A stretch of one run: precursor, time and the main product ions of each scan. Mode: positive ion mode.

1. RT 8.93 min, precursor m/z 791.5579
  791.558		100
  789.498		8
  311.300		4
  312.301		3
  788.537		3
  184.076		3
  313.307		1
  365.141		1
  451.344		1
  787.524		1
  775.548		1
  133.088		1
  776.550		1
  337.103		1
  89.060		1

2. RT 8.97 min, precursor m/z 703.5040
  703.504		100
  699.990		13
  700.490		11
  365.139		6
  184.076		5
  701.509		4
  700.990		3
  701.439		2
  312.303		2
  313.306		1
  699.482		1
  311.296		1
  687.488		1
  133.085		1
  366.145		1
  688.483		1
  227.132		1
  89.058		1

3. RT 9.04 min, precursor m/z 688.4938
  117.091		100
  447.298		77
  175.135		75
  505.343		74
  389.255		72
  233.177		43
  621.427		38
  563.381		38
  679.463		37
  157.125		31
  313.203		29
  331.213		25
  115.076		24
  685.498		23
  686.467		23
  448.298		23
  108.086		22
  99.081		20
  227.130		20
  186.126		18
  483.370		17
  397.227		16
  371.247		16
  506.342		16
  137.107		14
  157.104		14
  255.160		12
  680.470		12

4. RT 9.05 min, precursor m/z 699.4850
  699.484		100
  117.091		4
  175.135		4
  447.300		3
  311.298		3
  563.381		3
  697.478		2
  505.339		2
  696.488		2
  621.420		2
  157.108		1
  389.256		1
  331.216		1
  679.460		1
  186.128		1
  313.202		1
  133.085		1
  99.079		1
  233.177		1
  371.247		1
  215.148		1
  680.479		1
  321.069		1
  503.324		1
  401.229		1
  184.075		1
  81.032		1
  622.428		1

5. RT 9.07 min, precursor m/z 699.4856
  699.484		100
  311.299		4
  117.091		4
  679.471		3
  321.063		3
  447.300		3
  697.480		3
  505.337		2
  563.382		2
  389.252		2
  696.474		2
  313.201		2
  175.133		2
  349.060		2
  621.417		2
  367.068		2
  509.390		2
  696.527		2
  184.075		2
  215.146		1
  331.213		1
  157.105		1
  401.238		1
  133.089		1
  227.132		1
  186.123		1
  305.067		1
  189.120		1

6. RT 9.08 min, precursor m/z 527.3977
  527.397		100
  525.397		8
  524.405		7
  341.307		5
  125.096		5
  140.070		3
  135.121		3
  109.100		3
  179.111		3
  385.237		3
  97.099		3
  227.134		3
  459.260		2
  524.333		2
  165.093		2
  525.319		2
  169.027		2
  272.167		2
  201.171		2
  138.098		2
  125.001		2
  175.148		2

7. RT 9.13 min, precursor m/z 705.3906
  365.140		100
  705.388		85
  702.458		53
  702.963		32
  703.540		26
  703.466		25
  184.075		20
  366.144		19
  361.167		15
  175.135		9
  476.249		9
  133.088		6
  117.092		6
  367.148		6
  477.247		6
  447.202		5
  649.329		5
  687.487		5
  147.119		4
  323.087		4
  362.168		4
  420.184		4
  177.113		4
  357.274		3
  387.244		3
  651.332		3
  448.206		3
  137.107		3

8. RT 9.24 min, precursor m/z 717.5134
  117.091		100
  175.135		76
  389.256		70
  447.297		69
  505.339		63
  563.382		52
  621.422		48
  679.467		34
  233.177		33
  115.076		29
  331.212		26
  186.127		26
  157.124		25
  157.105		24
  564.385		20
  313.203		19
  99.080		19
  622.427		18
  255.161		17
  390.258		17
  448.298		16
  506.342		15
  680.470		15
  108.086		14
  87.044		14
  371.244		13
  445.281		12
  291.221		11

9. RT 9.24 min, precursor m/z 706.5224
  365.140		100
  117.092		68
  108.087		55
  175.135		53
  337.108		51
  157.123		39
  115.076		34
  87.044		33
  333.040		29
  233.178		28
  137.108		27
  99.081		26
  703.463		21
  366.144		20
  702.957		18
  703.516		13
  651.337		13
  166.130		13
  184.075		11
  367.275		11
  338.110		10
  704.527		9
  118.096		9
  287.035		9
  79.064		8
  101.096		7
  305.045		7
  309.231		7

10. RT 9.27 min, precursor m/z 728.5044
  728.504		100
  337.109		13
  505.338		4
  447.297		4
  175.134		3
  117.092		3
  563.381		3
  621.425		3
  389.253		3
  725.483		3
  679.465		2
  338.113		2
  186.126		2
  724.973		2
  157.105		2
  725.411		2
  564.387		2
  313.201		1
  331.213		1
  157.122		1
  233.178		1
  671.363		1
  115.076		1
  371.242		1
  295.012		1
  726.508		1
  506.342		1
  313.022		1

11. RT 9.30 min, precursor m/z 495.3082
  495.309		100
  143.108		1
  493.386		1
  492.379		1

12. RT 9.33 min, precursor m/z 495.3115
  495.310		100
  493.389		2
  195.102		1
  143.109		1
  492.555		1
  270.319		1
  109.102		1
  125.097		1
  95.084		1
  109.065		1
  97.101		1
  133.102		1
  355.264		1
  381.801		1

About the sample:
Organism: Homo sapiens
Instrument: maXis
Preparation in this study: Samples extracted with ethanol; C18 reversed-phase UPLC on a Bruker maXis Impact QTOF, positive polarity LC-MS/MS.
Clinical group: healthy late preterm infant
Material: feces
Method: C18 RP-UPLC maXis Impact positive mode
Tags: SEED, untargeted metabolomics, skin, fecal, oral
